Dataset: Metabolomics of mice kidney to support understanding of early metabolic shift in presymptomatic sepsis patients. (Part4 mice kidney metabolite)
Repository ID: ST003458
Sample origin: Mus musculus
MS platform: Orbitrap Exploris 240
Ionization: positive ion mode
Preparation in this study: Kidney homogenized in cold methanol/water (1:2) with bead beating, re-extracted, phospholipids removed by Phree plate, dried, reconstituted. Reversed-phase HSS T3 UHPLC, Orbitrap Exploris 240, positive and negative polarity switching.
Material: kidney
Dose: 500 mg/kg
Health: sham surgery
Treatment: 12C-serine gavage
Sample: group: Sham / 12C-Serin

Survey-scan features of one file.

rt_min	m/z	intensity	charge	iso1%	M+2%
6.72	723.604	4.1e5	-	-	-
6.72	559.343	3.7e5	-	-	-
6.72	73.065	2.4e5	-	-	-
6.72	183.102	2.1e5	-	-	-
6.73	591.810	1.4e6	2	59	-
6.73	679.757	1.2e6	3	110	-
6.73	510.320	1.0e6	-	-	-
6.73	510.069	8.6e5	-	-	-
6.73	687.404	7.2e5	-	-	-
6.73	407.266	6.5e5	-	-	-
6.73	713.422	6.0e5	-	-	-
6.73	357.215	5.7e5	-	-	-
6.73	309.181	5.5e5	-	-	-
6.73	186.149	5.2e5	-	-	-
6.73	682.411	4.9e5	-	-	-
6.73	710.377	4.1e5	3	124	-
6.73	833.465	4.1e5	-	-	-
6.73	736.187	3.8e5	-	-	-
6.73	524.830	3.7e5	2	97	-
6.73	378.203	3.4e5	-	-	-
6.73	682.159	3.0e5	-	-	-
6.73	143.107	2.1e5	-	-	-
6.73	417.234	1.9e5	-	-	-
6.73	709.396	1.9e5	-	-	-
6.74	807.918	1.8e6	2	55	-
6.74	646.536	1.6e6	-	-	-
6.74	646.738	1.2e6	-	-	-
6.74	338.205	1.0e6	-	-	-
6.74	646.335	8.6e5	-	-	-
6.74	807.668	8.1e5	2	137	-
6.74	261.144	8.0e5	-	-	-
6.74	646.937	7.1e5	-	-	-
6.74	699.673	6.9e5	-	-	-
6.74	774.034	5.1e5	-	-	-
6.74	699.924	4.8e5	-	-	-
6.74	744.395	4.4e5	-	-	-
6.74	285.124	4.4e5	-	-	-
6.74	647.138	4.2e5	-	-	-
6.74	206.154	4.0e5	-	-	-
6.74	774.202	3.8e5	-	-	-
